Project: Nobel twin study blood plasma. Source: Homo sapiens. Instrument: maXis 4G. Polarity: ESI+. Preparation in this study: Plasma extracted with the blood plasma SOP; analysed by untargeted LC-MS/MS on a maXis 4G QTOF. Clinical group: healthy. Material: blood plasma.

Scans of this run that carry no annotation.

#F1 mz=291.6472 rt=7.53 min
[249.1839,63]
[240.0992,100]
[184.0724,68]
[180.9561,22]
[151.1113,24]
[136.9330,38]
[125.0004,38]
[118.9179,23]
[104.1080,64]
[86.0948,32]

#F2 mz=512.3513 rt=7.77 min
[512.3511,55]
[469.3665,31]
[468.3633,100]
[409.2883,30]
[391.2791,15]
[363.2806,22]
[185.0981,31]
[184.0726,47]
[129.0474,15]
[104.1068,17]

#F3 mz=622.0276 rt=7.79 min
[622.0281,100]
[558.0206,6]
[540.0057,10]
[477.9843,3]
[455.9785,5]
[309.9528,3]
[287.9448,3]
[243.9390,4]
[227.9283,3]
[184.0734,4]

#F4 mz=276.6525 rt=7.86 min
[254.9928,30]
[226.0146,28]
[198.9748,29]
[184.0727,100]
[180.9600,88]
[174.9512,38]
[154.9410,33]
[149.0124,28]
[109.1033,45]
[95.0859,54]

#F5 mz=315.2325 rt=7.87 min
[315.2287,100]
[256.0280,40]
[241.1946,37]
[237.9898,32]
[199.1077,34]
[171.1177,31]
[136.9317,33]
[131.0860,33]
[129.0672,41]
[105.0677,33]

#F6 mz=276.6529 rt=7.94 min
[237.1484,52]
[223.1692,44]
[221.1153,41]
[184.0742,100]
[162.9457,56]
[131.0052,31]
[109.1024,54]
[104.1056,36]
[95.0847,97]
[81.0721,64]

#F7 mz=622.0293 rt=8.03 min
[622.0292,100]
[558.0214,3]
[540.0052,13]
[413.9777,4]
[393.9717,3]
[287.9461,5]
[227.9249,4]
[184.0747,5]
[125.9905,3]
[104.1065,3]

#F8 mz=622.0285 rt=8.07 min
[622.0305,100]
[540.0066,11]
[477.9870,5]
[363.2847,4]
[331.9510,4]
[289.9386,4]
[269.9378,4]
[227.9269,4]
[225.9308,3]
[184.0738,13]

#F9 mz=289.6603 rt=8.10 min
[258.1086,21]
[256.0020,19]
[240.1018,65]
[196.9239,24]
[184.0733,100]
[136.9290,33]
[125.0000,22]
[104.1063,63]
[97.1043,19]
[83.0850,29]

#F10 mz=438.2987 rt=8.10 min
[438.3012,100]
[420.2904,24]
[364.2503,6]
[314.0317,7]
[284.2956,15]
[267.2866,10]
[266.2859,74]
[184.0710,8]
[163.0175,6]
[98.9817,6]

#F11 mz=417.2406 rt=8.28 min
[417.2357,55]
[398.2156,37]
[263.2378,100]
[245.2232,39]
[213.1662,36]
[184.0749,45]
[155.0112,74]
[134.1140,41]
[119.0867,34]
[97.1048,33]

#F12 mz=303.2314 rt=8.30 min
[303.2349,100]
[219.1364,28]
[184.0693,32]
[143.0897,28]
[133.1021,26]
[131.0855,29]
[119.0874,25]
[117.0694,28]
[81.0703,33]
[79.0542,24]

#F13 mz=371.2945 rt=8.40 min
[371.2900,100]
[324.3274,34]
[283.2562,24]
[201.1613,21]
[161.0946,22]
[121.1000,33]
[118.9188,19]
[111.0801,19]
[107.0862,23]
[95.0862,32]

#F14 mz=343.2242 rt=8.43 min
[343.2236,55]
[325.2113,87]
[303.2372,100]
[301.1396,92]
[229.0323,30]
[184.0755,79]
[179.1076,34]
[155.1080,30]
[106.0756,28]
[81.0714,28]

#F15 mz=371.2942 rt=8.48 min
[371.2902,100]
[369.2599,34]
[289.2138,35]
[243.2108,50]
[210.0975,32]
[177.1271,32]
[135.1200,54]
[121.1008,47]
[95.0857,46]
[81.0706,40]

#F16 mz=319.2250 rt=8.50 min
[319.2278,100]
[308.6810,4]
[272.9187,4]
[256.8289,5]
[184.0760,5]
[167.1423,4]
[159.1141,5]
[156.9486,5]
[137.0451,4]
[95.0927,4]

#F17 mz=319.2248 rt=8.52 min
[319.2271,100]
[317.2225,4]
[311.1871,4]
[291.1796,4]
[285.1652,4]
[277.0798,4]
[251.2008,4]
[247.0839,4]
[151.9949,3]
[127.1141,4]

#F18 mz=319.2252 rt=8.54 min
[319.2262,100]
[299.0708,11]
[285.8648,13]
[275.1177,12]
[267.1220,12]
[259.1122,9]
[234.1580,9]
[203.1817,10]
[117.0717,10]
[91.0513,11]

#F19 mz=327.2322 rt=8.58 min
[327.2317,100]
[213.1647,14]
[145.1020,14]
[131.0839,21]
[121.0989,14]
[109.1002,16]
[105.0676,14]
[95.0856,18]
[86.0963,14]
[81.0688,13]

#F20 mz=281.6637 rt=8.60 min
[240.0993,100]
[184.0725,80]
[181.0239,15]
[180.9543,8]
[166.0626,8]
[162.9478,11]
[136.9314,12]
[124.9988,22]
[118.9235,14]
[104.1060,8]

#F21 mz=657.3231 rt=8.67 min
[657.3303,83]
[654.4630,10]
[489.7975,10]
[389.1962,9]
[373.2004,23]
[318.1528,10]
[207.9840,8]
[184.0724,100]
[159.0430,8]
[125.0015,12]

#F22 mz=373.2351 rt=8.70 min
[373.2378,100]
[371.2606,55]
[313.2915,16]
[273.1934,15]
[254.1833,21]
[220.1259,16]
[203.0075,15]
[144.9620,17]
[139.0276,15]
[128.0422,15]

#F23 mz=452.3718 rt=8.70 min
[452.3730,100]
[450.2899,4]
[417.3382,7]
[313.2704,4]
[277.2294,4]
[210.9748,5]
[203.1831,3]
[184.0723,4]
[139.0295,4]
[85.0281,11]

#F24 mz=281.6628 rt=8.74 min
[240.0998,27]
[184.0723,100]
[167.0493,29]
[162.9452,34]
[136.9304,39]
[131.0038,27]
[118.9211,30]
[112.9908,73]
[104.1086,74]
[86.0969,26]

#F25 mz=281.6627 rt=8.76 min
[240.1060,15]
[192.9562,15]
[184.0730,100]
[180.9567,30]
[162.9471,53]
[136.9308,21]
[118.9196,22]
[112.9915,33]
[105.1106,21]
[104.1127,17]

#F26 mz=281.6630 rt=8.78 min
[244.0269,23]
[198.9687,39]
[184.0735,100]
[180.9600,25]
[167.0481,25]
[162.9466,49]
[136.9333,41]
[125.0010,30]
[112.9907,54]
[104.1075,27]

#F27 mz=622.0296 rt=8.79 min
[622.0303,88]
[620.3864,8]
[569.2822,5]
[540.0051,12]
[331.9529,5]
[267.9418,5]
[245.9355,6]
[184.0736,100]
[124.9988,10]
[104.1069,7]

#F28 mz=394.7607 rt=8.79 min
[359.2615,13]
[301.1712,14]
[300.1811,20]
[299.6710,100]
[292.1667,18]
[291.1693,55]
[290.8741,14]
[240.0991,16]
[184.0741,43]
[162.9496,14]

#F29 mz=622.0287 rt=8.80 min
[622.0291,100]
[620.3966,4]
[558.0127,4]
[540.0063,7]
[476.0010,5]
[245.9355,5]
[185.0766,6]
[184.0732,84]
[124.9993,6]
[104.1094,4]

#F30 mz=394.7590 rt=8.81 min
[392.2926,25]
[392.1872,24]
[300.1734,47]
[299.6772,88]
[291.1704,39]
[283.1668,24]
[184.0753,100]
[119.8855,19]
[114.1443,19]
[112.9929,21]

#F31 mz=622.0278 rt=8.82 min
[622.0283,100]
[540.0017,7]
[477.9879,3]
[331.9514,4]
[227.9272,2]
[185.0775,2]
[184.0737,50]
[124.9999,2]
[104.1049,2]
[86.0959,3]

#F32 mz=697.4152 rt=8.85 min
[697.4165,61]
[520.2837,4]
[513.3540,5]
[443.3551,6]
[355.2231,5]
[347.2256,4]
[184.0739,100]
[165.0918,32]
[104.1063,5]
[86.0988,8]

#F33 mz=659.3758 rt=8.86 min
[659.3815,90]
[657.3858,6]
[657.3220,8]
[485.3501,8]
[484.3524,22]
[483.3459,100]
[199.0277,5]
[187.0736,8]
[184.0744,28]
[165.0897,7]

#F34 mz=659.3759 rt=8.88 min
[659.3769,100]
[565.3248,3]
[485.3507,6]
[484.3415,10]
[483.3468,61]
[337.2058,4]
[201.9940,3]
[184.0722,28]
[165.0935,3]
[146.9833,4]

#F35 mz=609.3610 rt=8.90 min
[609.3588,100]
[607.4102,10]
[606.4634,6]
[606.4133,20]
[401.2115,3]
[385.2034,5]
[221.1595,3]
[184.0737,39]
[153.0008,4]
[121.0681,5]

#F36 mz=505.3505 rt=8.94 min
[505.3517,100]
[503.3360,75]
[502.3211,8]
[423.1981,9]
[377.2126,8]
[374.9407,8]
[279.2327,8]
[223.1702,7]
[104.1088,9]
[86.0967,8]

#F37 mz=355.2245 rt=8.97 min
[355.2242,100]
[331.3107,7]
[317.2509,7]
[236.1395,5]
[230.1401,8]
[187.1480,6]
[184.0723,13]
[159.1148,8]
[133.1030,9]
[95.0861,7]

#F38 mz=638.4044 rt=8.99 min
[638.4023,35]
[636.4224,23]
[185.0776,10]
[184.0735,100]
[124.9991,6]

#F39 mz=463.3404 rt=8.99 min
[463.3335,50]
[461.3235,100]
[445.3328,17]
[429.3406,18]
[411.3195,13]
[401.3418,11]
[387.3244,11]
[223.1710,15]
[184.0765,18]
[149.0950,11]

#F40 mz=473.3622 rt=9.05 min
[473.3624,100]
[455.3554,10]
[377.2665,10]
[231.1366,8]
[184.0723,19]
[159.1159,17]
[146.1091,9]
[133.1021,12]
[109.0986,9]
[95.0850,13]

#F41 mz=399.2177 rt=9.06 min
[399.2178,100]
[397.2229,7]
[379.2520,5]
[337.2048,18]
[313.1768,14]
[281.2602,5]
[184.0755,8]
[179.1801,5]
[159.0089,29]
[109.1001,5]

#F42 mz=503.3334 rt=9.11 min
[503.3338,100]
[501.3952,17]
[501.3314,24]
[483.2730,5]
[461.3618,5]
[319.2353,6]
[279.1599,6]
[235.1700,6]
[184.0767,7]
[133.0994,6]

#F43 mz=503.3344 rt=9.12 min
[503.3358,100]
[501.3948,21]
[501.3166,8]
[465.3772,6]
[211.1309,3]
[187.1486,3]
[185.1302,3]
[184.0735,12]
[147.1198,3]
[133.0993,5]

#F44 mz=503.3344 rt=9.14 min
[503.3357,100]
[501.3936,6]
[501.3593,7]
[501.3102,8]
[297.2401,4]
[285.1853,3]
[227.1287,5]
[185.0755,3]
[184.0726,11]
[95.0847,3]

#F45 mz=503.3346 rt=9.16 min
[503.3389,100]
[501.3884,12]
[501.3519,10]
[335.2230,8]
[297.1287,7]
[283.1892,16]
[225.1087,13]
[184.0756,13]
[153.0920,7]
[149.1302,8]

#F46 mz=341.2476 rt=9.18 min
[341.2477,100]
[309.2222,17]
[184.0747,13]
[169.1020,12]
[159.1153,15]
[157.0990,17]
[145.1013,15]
[129.0681,15]
[119.0853,16]
[79.0540,13]

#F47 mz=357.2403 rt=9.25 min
[357.2420,100]
[355.2765,8]
[326.2503,9]
[320.2716,7]
[298.2522,9]
[279.0000,7]
[253.1577,7]
[184.0739,7]
[172.9901,7]
[168.0925,7]

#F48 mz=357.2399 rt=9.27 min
[357.2408,100]
[326.2510,2]
[285.2174,2]
[261.2160,2]
[243.1006,3]
[184.0720,2]
[163.1580,3]
[146.0956,2]
[125.1315,2]
[120.0789,4]

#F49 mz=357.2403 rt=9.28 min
[357.2403,100]
[337.2794,2]
[317.2612,2]
[262.2469,2]
[209.1599,2]
[206.1210,2]
[185.0686,3]
[177.1723,3]
[133.0670,2]
[131.0946,2]

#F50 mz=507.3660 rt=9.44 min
[507.3650,100]
[505.3506,39]
[339.2509,30]
[337.2384,6]
[317.2849,5]
[279.2329,7]
[228.1268,5]
[227.1264,26]
[191.1044,6]
[184.0765,12]

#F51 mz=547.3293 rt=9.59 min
[509.2766,8]
[488.3010,27]
[487.2987,92]
[432.2404,8]
[431.2358,37]
[376.1758,21]
[375.1728,100]
[319.1087,46]
[264.0504,13]
[263.0469,63]

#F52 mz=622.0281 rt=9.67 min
[622.0309,73]
[620.4806,6]
[619.4832,16]
[540.0054,6]
[393.9671,3]
[290.9265,4]
[246.9217,3]
[185.0792,6]
[184.0732,100]
[124.9997,9]

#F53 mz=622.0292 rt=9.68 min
[622.0304,79]
[620.4897,6]
[619.4771,11]
[540.0039,6]
[477.9939,4]
[393.9685,5]
[185.0766,7]
[184.0737,100]
[125.0017,6]
[86.0958,4]

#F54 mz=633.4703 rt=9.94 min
[633.4713,100]
[631.4550,49]
[630.4379,13]
[353.1652,3]
[340.2534,5]
[339.2503,9]
[338.2321,4]
[319.1388,3]
[225.0376,3]
[184.0731,18]

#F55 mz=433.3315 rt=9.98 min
[433.3312,100]
[431.3541,17]
[431.3299,13]
[417.3315,13]
[415.3184,16]
[239.1485,17]
[212.1550,13]
[184.0703,38]
[133.0881,17]
[81.0692,17]

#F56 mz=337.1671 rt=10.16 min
[337.1674,100]
[335.1492,18]
[201.0031,15]
[185.0128,23]
[184.9890,17]
[167.0360,14]
[167.0071,17]
[148.9906,14]
[142.9997,12]
[140.9849,26]

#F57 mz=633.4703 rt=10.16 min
[633.4682,100]
[631.4551,59]
[630.4542,13]
[593.3349,3]
[339.2525,15]
[317.2070,8]
[209.2657,3]
[184.0734,15]
[140.0691,5]
[118.0868,3]

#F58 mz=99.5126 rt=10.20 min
[98.0050,12]
[97.0107,100]
[96.9872,6]
[89.0034,19]
[88.0049,30]
[87.0055,8]
[86.0995,8]

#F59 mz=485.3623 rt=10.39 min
[485.3586,100]
[483.3716,2]
[465.3592,3]
[432.3528,2]
[322.2290,2]
[321.2393,17]
[299.2597,2]
[209.1157,3]
[184.0710,4]
[125.0004,4]

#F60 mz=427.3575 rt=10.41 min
[427.3605,55]
[411.3248,9]
[391.3647,12]
[371.3079,10]
[219.1396,12]
[184.0756,35]
[166.1003,11]
[165.0911,100]
[123.1186,13]
[86.0973,9]
